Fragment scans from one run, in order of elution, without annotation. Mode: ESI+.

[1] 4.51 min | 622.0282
241.0810 148, 293.0717 129, 295.1579 116, 298.8951 135, 309.1148 117, 325.2009 126, 336.1322 128, 348.9793 166, 372.0333 142, 395.1023 132, 424.0856 166, 429.1259 116, 477.9848 141, 540.0051 185, 566.2706 116, 617.1532 119, 619.3408 119, 622.0298 1000

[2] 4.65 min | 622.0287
215.1448 122, 305.0948 95, 317.0815 136, 327.0960 124, 339.0944 94, 346.0738 132, 416.0733 89, 424.9736 116, 539.9947 113, 540.0189 109, 542.0128 91, 547.0444 90, 559.1530 112, 561.0290 141, 572.2913 97, 620.3153 126, 620.3707 129, 622.0285 1000

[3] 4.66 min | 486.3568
201.1633 86, 211.0725 81, 221.1477 117, 233.1161 84, 251.1454 100, 252.0605 108, 280.0684 88, 285.0582 134, 286.0867 108, 301.1778 103, 326.2586 81, 327.0733 89, 330.9816 123, 373.0968 93, 377.1394 86, 382.1118 99, 468.3334 84, 486.3543 1000

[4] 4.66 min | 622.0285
183.0956 182, 224.1374 125, 230.1091 140, 245.0527 132, 247.1439 157, 254.0438 196, 329.9507 150, 329.9976 145, 347.1869 167, 352.9455 130, 353.0894 153, 411.2166 167, 431.1720 179, 434.0774 138, 445.2222 126, 539.9984 329, 545.4073 138, 622.0312 1000

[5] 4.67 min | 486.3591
175.0777 78, 189.1282 82, 209.1652 82, 210.0878 86, 219.1643 101, 225.0710 83, 229.1244 90, 259.1053 90, 290.2179 75, 313.1710 75, 329.1194 87, 350.0038 112, 377.2371 94, 407.3308 105, 422.3362 92, 442.3033 78, 470.3271 80, 486.3574 1000

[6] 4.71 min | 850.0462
308.6655 146, 331.1092 149, 349.2420 149, 421.7060 147, 426.1403 135, 462.1584 129, 511.2726 139, 524.6298 117, 536.7495 166, 549.2196 114, 555.2958 145, 577.1967 136, 695.2870 124, 715.2433 124, 807.9993 1000, 809.0156 263, 811.5754 124, 847.3657 122

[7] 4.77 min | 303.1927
172.0771 381, 177.0569 572, 185.1421 373, 191.0670 429, 200.1165 436, 207.1696 409, 210.9816 436, 213.1276 353, 217.0827 421, 221.9777 397, 238.1337 329, 239.1785 405, 241.1188 766, 241.9598 302, 257.1912 1000, 260.1338 306, 266.9986 397, 269.1197 433

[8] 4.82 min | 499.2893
183.1168 67, 213.1241 66, 218.1059 60, 221.1170 61, 238.1455 51, 267.1724 59, 281.1874 67, 290.0144 52, 303.1247 61, 343.0024 66, 344.1735 64, 392.2038 47, 397.2334 47, 398.2256 47, 447.2997 47, 460.7276 61, 465.2928 54, 499.2867 1000

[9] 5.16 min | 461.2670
184.0952 691, 185.1362 669, 207.1178 654, 209.1316 794, 225.1209 654, 240.1543 654, 264.0087 721, 286.1060 581, 317.9945 647, 379.1459 596, 379.2253 809, 396.2674 610, 401.2478 662, 407.2220 713, 411.2122 1000, 425.2384 699, 426.2449 706, 443.2545 596

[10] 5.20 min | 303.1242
169.0661 97, 193.0444 96, 193.0864 108, 199.0387 111, 211.0569 105, 213.0521 77, 235.1797 117, 239.0654 78, 243.1031 120, 250.9874 63, 253.0871 87, 256.0815 90, 267.1661 97, 271.0958 1000, 271.2465 47, 278.9066 89, 289.1098 93, 301.1301 93

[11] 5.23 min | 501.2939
185.1037 64, 204.1014 71, 205.0981 69, 207.0899 94, 246.1636 61, 253.9709 87, 259.1671 68, 260.0742 62, 265.1937 65, 284.1808 62, 316.1498 61, 316.8080 76, 335.2110 64, 345.1850 118, 358.1364 76, 376.0439 62, 417.2783 74, 501.2915 1000

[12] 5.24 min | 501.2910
182.1098 110, 221.1304 124, 227.8941 93, 257.0712 93, 267.1346 113, 280.1368 144, 284.9256 100, 301.0312 131, 303.2709 103, 309.2037 95, 314.2076 116, 335.0086 138, 361.0144 100, 382.9608 109, 427.0989 107, 451.1476 112, 498.2109 97, 501.2887 1000

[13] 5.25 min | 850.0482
208.0710 119, 222.0190 87, 298.9155 99, 310.1415 86, 356.1418 72, 377.0607 94, 524.6250 89, 526.2795 77, 532.0080 91, 587.5723 133, 642.1526 95, 645.5533 111, 655.7553 74, 677.7890 73, 720.0493 91, 808.0017 1000, 809.0036 148, 814.4244 99

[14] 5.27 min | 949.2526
201.0564 173, 277.0937 171, 287.0551 206, 309.1201 118, 325.1039 281, 337.1056 1000, 338.1091 314, 494.1792 131, 519.1232 219, 534.9681 107, 562.1675 127, 583.5095 119, 590.0080 138, 659.2107 119, 713.0568 171, 821.2338 144, 846.2812 122, 923.0237 108

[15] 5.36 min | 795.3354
318.1378 90, 332.1447 88, 407.2338 86, 409.1604 1000, 410.1706 280, 411.1697 222, 413.2389 119, 469.0265 97, 474.5533 88, 499.2047 109, 519.1237 133, 603.5219 90, 646.3294 87, 653.0228 102, 671.9255 92, 679.0862 90, 747.3600 93, 791.2647 86

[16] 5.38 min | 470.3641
182.0133 45, 189.1684 62, 191.1393 58, 195.1179 54, 211.9065 56, 220.9060 47, 235.1728 114, 298.1586 48, 301.0846 52, 323.2931 80, 341.1554 54, 387.1128 46, 390.8500 56, 395.3072 45, 407.3272 70, 413.2254 56, 436.3372 55, 470.3623 1000

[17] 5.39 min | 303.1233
178.0795 141, 179.0304 120, 179.0836 263, 181.0492 108, 181.0604 137, 182.0533 177, 182.0676 154, 183.1671 113, 193.1155 162, 194.0706 195, 196.0914 97, 202.0916 132, 221.8969 94, 222.1815 105, 240.2314 1000, 241.1675 108, 241.2320 144, 243.0980 94

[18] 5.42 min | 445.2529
177.1264 188, 187.0395 160, 188.1420 1000, 213.1244 145, 224.1694 166, 241.1631 108, 269.0425 122, 291.1517 178, 337.2453 140, 345.2776 111, 407.1851 104, 411.2130 107, 413.1902 169, 425.1797 175, 427.1878 185, 439.2365 144, 442.3523 110, 442.3861 175

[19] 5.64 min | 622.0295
161.0663 161, 185.1333 145, 259.0146 144, 263.1551 115, 275.1620 135, 284.1617 116, 299.2048 122, 313.1818 166, 337.1013 211, 401.7242 182, 411.1229 148, 414.8073 128, 415.9728 128, 485.1135 141, 486.8588 113, 548.3344 142, 559.2758 156, 622.0298 1000

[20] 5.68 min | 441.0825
166.9904 149, 185.0988 147, 187.0604 164, 217.1954 164, 229.0869 161, 244.1729 122, 261.2013 171, 268.1719 124, 313.1874 126, 324.9947 268, 343.0094 335, 343.9565 179, 357.0246 131, 361.0231 522, 378.0148 129, 379.0287 1000, 389.1614 149, 398.0594 166

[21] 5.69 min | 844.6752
229.0445 67, 255.0914 36, 355.0789 210, 415.0947 76, 438.2740 39, 459.1039 98, 501.1140 144, 526.6218 41, 539.1448 51, 540.1558 46, 561.1372 1000, 562.1385 291, 580.6277 40, 633.0568 34, 749.2977 32, 803.1257 48, 804.1266 63, 808.0069 35

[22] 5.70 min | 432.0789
183.1175 167, 187.1488 176, 231.0868 233, 287.2545 171, 288.9976 202, 290.1516 185, 295.1085 189, 315.1552 176, 324.9996 191, 343.0102 226, 343.9902 172, 350.0664 160, 361.0215 1000, 361.2860 169, 378.0195 295, 379.0324 916, 380.0343 303, 384.1482 204

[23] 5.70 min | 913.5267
291.2691 92, 392.3269 98, 408.3197 93, 409.3106 140, 425.3367 1000, 426.3390 244, 437.3387 809, 438.3377 329, 443.3512 78, 513.7083 76, 571.4118 176, 572.3956 144, 573.3965 81, 589.4199 655, 590.4180 135, 591.4333 120, 681.2430 74, 863.1543 118

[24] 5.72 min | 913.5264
187.0592 60, 287.1187 58, 364.1981 60, 408.3139 48, 409.1708 52, 410.1922 76, 420.3279 89, 425.3370 1000, 426.3413 517, 437.3358 294, 438.3396 203, 439.3452 68, 469.8867 47, 571.4095 139, 572.4050 67, 589.4230 543, 590.4320 162, 633.2910 70

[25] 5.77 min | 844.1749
192.0311 50, 213.0809 50, 280.2511 45, 287.0519 40, 325.1882 41, 355.0800 239, 501.1157 163, 539.1484 87, 540.1534 48, 561.1359 1000, 561.2167 40, 562.1408 273, 690.1893 58, 748.9209 52, 803.1033 52, 804.1272 84, 822.2498 40, 840.1498 40

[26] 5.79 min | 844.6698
274.0823 81, 287.0743 124, 327.1318 61, 355.0752 382, 356.0772 73, 459.1068 165, 501.1207 124, 502.1122 80, 561.1360 1000, 562.1439 153, 579.0552 79, 605.2669 67, 621.1688 62, 643.6680 75, 657.0977 59, 712.9631 71, 842.3625 120, 842.4009 75

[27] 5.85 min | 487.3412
176.1525 122, 177.1723 120, 185.1285 129, 203.1582 118, 205.1567 136, 217.1607 226, 271.2079 127, 272.2058 127, 304.1110 131, 311.0277 177, 323.0347 149, 337.1286 123, 393.0234 124, 439.3150 178, 441.3314 254, 442.3397 161, 451.3239 145, 487.3454 1000

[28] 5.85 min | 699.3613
227.1882 76, 247.1307 62, 270.1820 55, 285.1505 57, 341.2165 60, 384.2058 53, 414.1558 59, 437.1902 153, 494.3934 69, 505.3582 53, 520.0861 56, 524.2207 54, 537.3038 115, 538.2079 57, 564.9551 55, 615.2794 54, 615.3728 84, 699.3571 1000

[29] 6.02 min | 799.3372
203.0679 161, 237.1646 161, 269.2185 192, 280.1524 205, 340.2612 165, 359.1242 188, 364.2330 236, 379.1898 219, 461.1856 176, 486.2158 192, 563.4979 238, 572.2517 227, 589.0316 171, 596.1055 188, 629.8217 186, 679.2834 390, 739.3147 748, 799.3332 1000

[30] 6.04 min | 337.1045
175.1062 88, 199.1437 120, 201.1638 177, 218.1956 99, 223.1723 171, 224.1267 80, 225.0943 164, 238.0985 151, 246.1396 103, 256.2151 88, 265.1036 111, 267.9735 89, 268.0097 83, 273.2239 99, 291.2254 124, 302.2179 95, 321.2183 105, 337.1064 1000

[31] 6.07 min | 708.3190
266.1903 290, 277.0945 95, 337.1051 400, 338.1157 163, 381.1353 103, 393.2224 122, 409.0427 141, 468.2345 195, 479.2280 96, 528.2484 94, 570.7990 107, 588.2722 130, 589.2850 104, 619.2869 116, 638.3684 96, 648.2973 477, 657.1539 117, 708.3254 1000

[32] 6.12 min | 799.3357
167.0876 152, 339.1910 155, 352.8745 126, 391.2379 125, 418.0355 122, 418.2690 119, 482.8519 119, 499.2252 143, 505.1096 128, 544.2066 122, 585.8687 147, 639.4849 120, 641.0867 172, 713.2861 141, 739.3179 575, 753.2183 128, 796.4110 141, 799.3340 1000

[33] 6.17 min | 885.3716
195.0078 118, 247.0054 104, 263.1776 102, 311.2520 96, 321.0093 107, 500.3400 95, 513.1802 97, 569.2997 95, 573.2039 126, 600.3140 92, 648.8162 94, 658.2094 102, 724.6403 108, 742.4489 100, 765.3044 102, 825.3512 562, 826.3550 156, 885.3647 1000

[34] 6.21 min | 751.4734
273.2492 60, 279.2664 257, 291.2676 127, 408.3080 248, 419.3246 71, 421.3123 72, 425.3380 1000, 426.3392 164, 427.3391 80, 437.3401 460, 438.3388 196, 443.3485 229, 444.3459 64, 571.4025 63, 589.4199 133, 688.3344 101, 689.3287 83, 711.9628 77

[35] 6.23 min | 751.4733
279.2771 109, 291.2704 109, 299.8140 55, 382.0397 55, 408.3100 74, 425.3372 1000, 426.3364 160, 427.3470 64, 437.3370 295, 438.3391 173, 443.3499 90, 454.2199 54, 520.3522 57, 542.3959 67, 573.4267 66, 578.5068 83, 590.4214 97, 607.5305 57

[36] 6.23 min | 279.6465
181.0241 442, 182.0287 391, 184.0748 1000, 192.9574 318, 207.0520 233, 210.9613 209, 226.0813 314, 228.0704 395, 235.1702 318, 240.0332 213, 240.1036 539, 247.1190 550, 250.1361 302, 254.9898 279, 258.0435 322, 261.1496 213, 273.0931 182

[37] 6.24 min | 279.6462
171.1185 285, 181.0245 498, 184.0738 345, 202.1106 333, 203.0889 237, 207.0609 297, 237.0812 108, 240.0972 1000, 255.1326 173, 259.1442 237, 259.2097 241, 263.1080 374

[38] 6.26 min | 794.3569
307.0038 65, 352.2294 62, 381.1972 51, 387.1077 59, 539.2136 99, 604.5349 55, 619.6721 59, 621.2458 59, 621.2787 53, 629.3197 57, 674.3107 195, 674.3656 55, 675.3174 79, 734.3396 346, 735.3071 86, 736.3362 79, 791.4166 69, 794.3560 1000

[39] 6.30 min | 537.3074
211.0617 1000, 230.0845 750, 235.0911 620, 259.1854 696, 262.8961 772, 280.1557 587, 291.1313 717, 308.2601 587, 309.0762 870, 327.2308 739, 337.2744 804, 413.2927 652, 419.1949 739, 444.0511 804, 465.9010 729, 477.3416 729, 502.1994 729, 527.2390 620

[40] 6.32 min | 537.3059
189.0576 85, 193.0825 97, 203.1776 89, 215.0179 87, 280.1512 252, 308.2653 95, 369.0010 77, 375.2112 72, 409.1149 97, 413.2199 81, 414.1532 106, 457.2240 99, 457.2635 79, 484.0131 100, 484.6678 77, 502.2452 69, 502.3201 146, 537.3077 1000

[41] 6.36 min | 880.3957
222.1190 52, 318.2243 46, 357.2070 42, 378.2322 41, 382.2464 40, 483.2520 64, 516.3051 42, 516.6602 48, 542.3129 88, 667.3956 50, 701.1574 46, 760.3488 83, 820.3692 216, 821.3859 133, 847.9366 47, 852.4460 46, 877.4803 42, 880.3930 1000

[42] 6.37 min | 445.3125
177.1416 57, 184.0808 79, 201.1223 49, 227.0207 52, 227.1380 73, 233.1444 67, 234.0815 66, 252.1513 90, 265.1597 94, 267.1659 42, 302.0985 40, 311.6665 59, 345.2145 44, 345.6604 57, 351.2234 62, 399.3289 51, 403.1230 62, 445.3141 1000

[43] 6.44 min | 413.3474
175.1178 114, 175.1621 73, 176.1223 53, 239.2389 48, 256.2672 131, 267.1061 45, 295.9466 47, 307.1209 48, 336.1399 61, 347.1013 48, 353.3125 75, 354.2976 413, 395.3286 63, 396.3224 244, 396.3789 47, 397.3286 75, 411.2456 59, 413.3520 1000

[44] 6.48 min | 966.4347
267.0857 49, 314.2797 52, 353.1596 48, 439.2144 55, 455.2965 47, 464.2739 107, 476.1485 60, 616.3631 63, 638.2318 60, 676.2145 49, 753.0176 62, 846.3858 60, 906.3982 195, 907.4145 193, 913.4311 48, 922.3847 47, 934.6038 49, 966.4272 1000

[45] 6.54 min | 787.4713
184.1710 54, 217.1459 37, 276.0492 51, 287.1848 40, 358.2004 36, 386.2078 39, 413.1508 35, 425.1534 45, 444.7075 40, 487.1372 37, 535.5042 35, 548.6874 42, 614.0226 36, 624.4019 45, 625.4152 69, 647.5778 45, 739.2823 41, 787.4689 1000

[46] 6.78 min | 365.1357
190.1178 96, 202.1394 96, 203.1052 95, 228.0544 123, 228.9742 144, 250.9109 120, 275.1994 79, 284.1688 147, 285.3063 92, 288.2594 95, 295.0892 112, 312.1205 75, 325.3242 89, 345.2025 161, 348.1443 103, 358.2404 97, 363.2658 86, 365.1350 1000

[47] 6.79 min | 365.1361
185.0946 80, 208.1153 79, 222.9216 83, 224.1878 74, 238.2807 34, 239.0625 75, 243.1004 224, 244.1244 96, 286.8917 70, 299.7953 55, 314.2176 81, 315.0699 60, 330.3105 70, 331.2111 72, 335.1234 59, 351.1407 54, 363.2587 65, 365.1360 1000

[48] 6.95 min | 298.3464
186.2215 179, 210.9925 56, 220.9138 40, 223.1003 52, 255.2329 62, 269.0222 73, 283.1521 74, 298.3447 1000

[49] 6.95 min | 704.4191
179.1120 109, 280.2635 82, 289.0334 98, 294.2333 109, 295.2822 88, 453.1672 108, 491.2677 93, 527.3824 89, 545.4116 92, 561.4769 259, 563.5026 97, 591.3330 122, 591.3684 131, 592.3326 120, 604.5674 90, 629.1988 82, 687.1577 101, 704.4193 1000

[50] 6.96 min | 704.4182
239.2258 72, 273.1712 50, 280.2599 92, 307.2267 57, 436.1414 60, 437.2412 58, 535.1152 59, 561.4852 170, 577.3339 51, 591.3241 92, 591.4205 51, 592.3334 126, 603.3793 78, 604.5338 89, 660.3943 89, 671.3165 52, 702.3386 63, 704.4171 1000

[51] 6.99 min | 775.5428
177.1311 141, 181.0472 136, 209.1353 149, 247.2411 134, 279.2684 143, 334.2607 174, 339.2845 205, 390.3123 146, 427.2952 164, 455.3469 151, 459.7932 159, 467.2380 211, 549.0060 144, 549.4759 136, 603.5305 935, 604.5303 1000, 605.2807 200, 773.3580 184

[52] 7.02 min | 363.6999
208.0623 173, 210.9685 92, 229.9286 117, 243.1721 124, 245.0710 131, 251.1290 195, 252.1349 115, 296.1558 115, 300.6793 145, 317.1877 150, 323.2262 159, 325.1907 155, 330.2867 103, 334.9673 175, 337.1982 159, 339.6921 386, 346.1544 120, 354.6957 1000

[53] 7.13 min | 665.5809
184.0738 732, 187.0935 127, 237.2290 289, 333.2866 411, 334.2922 243, 347.2984 121, 351.2992 1000, 352.2921 675, 369.3071 528, 370.3162 148, 387.3191 390, 411.3623 174, 523.4756 445, 559.2328 137, 565.2576 142, 591.2341 128, 663.4264 132, 665.5761 253

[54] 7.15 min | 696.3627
206.0602 96, 283.2118 77, 291.2060 89, 314.2709 80, 369.8450 84, 379.2061 80, 381.1566 105, 383.1085 77, 449.2121 92, 506.0681 84, 551.4989 186, 552.4910 258, 556.9573 94, 577.2653 89, 637.3651 147, 692.4221 78, 693.4156 168, 696.3652 1000

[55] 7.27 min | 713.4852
219.2110 40, 237.2228 78, 265.2478 115, 292.2276 60, 311.2596 35, 430.2677 45, 448.2788 89, 549.4836 75, 550.4864 39, 565.3594 31, 571.4662 83, 575.5028 1000, 576.5054 181, 669.4404 62

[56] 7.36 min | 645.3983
179.1102 131, 184.0722 106, 194.1147 110, 195.1370 100, 217.1169 106, 323.2797 93, 348.1790 111, 352.6679 113, 361.0976 102, 397.3473 134, 467.1959 103, 482.3367 322, 483.3357 180, 495.2275 104, 520.1837 103, 547.2322 110, 578.3172 97, 645.3956 1000

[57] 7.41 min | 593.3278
173.1207 87, 179.1081 106, 187.1504 99, 229.1028 93, 267.2094 94, 292.2287 166, 339.2335 104, 432.3557 97, 437.2723 110, 449.2034 94, 451.1013 90, 466.1815 85, 475.2428 89, 519.7039 99, 546.3163 119, 547.4927 123, 555.3689 97, 593.3334 1000

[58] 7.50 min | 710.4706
264.2331 176, 270.1407 173, 292.2293 186, 311.2561 349, 361.2475 509, 364.2859 220, 381.2840 185, 420.3099 179, 430.2686 290, 431.2125 236, 448.2856 374, 449.2900 189, 549.4848 701, 571.4677 1000, 669.4568 422, 670.4481 208, 707.2873 229, 707.4470 185

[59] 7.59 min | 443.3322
181.1634 78, 202.0998 50, 216.0524 53, 227.1454 53, 231.0776 63, 236.2644 45, 241.1410 66, 247.1383 52, 249.0009 78, 283.1810 64, 292.1407 42, 295.1167 47, 296.3322 52, 331.1317 81, 342.9232 60, 368.3050 50, 377.2957 52, 443.3303 1000

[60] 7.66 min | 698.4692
187.1110 217, 231.1700 206, 256.1288 819, 266.2446 188, 274.1401 230, 284.2565 194, 294.2428 1000, 295.2467 257, 312.2550 471, 321.1624 285, 353.2794 221, 363.2638 316, 381.2804 371, 432.2849 277, 450.2959 845, 451.2934 205, 468.3075 483, 469.3268 179

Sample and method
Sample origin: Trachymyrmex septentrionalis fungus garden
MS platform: maXis
Material: fungus garden
Method: C18 reversed phase, ESI, maXis Q-TOF
Extract: dichloromethane/methanol
Data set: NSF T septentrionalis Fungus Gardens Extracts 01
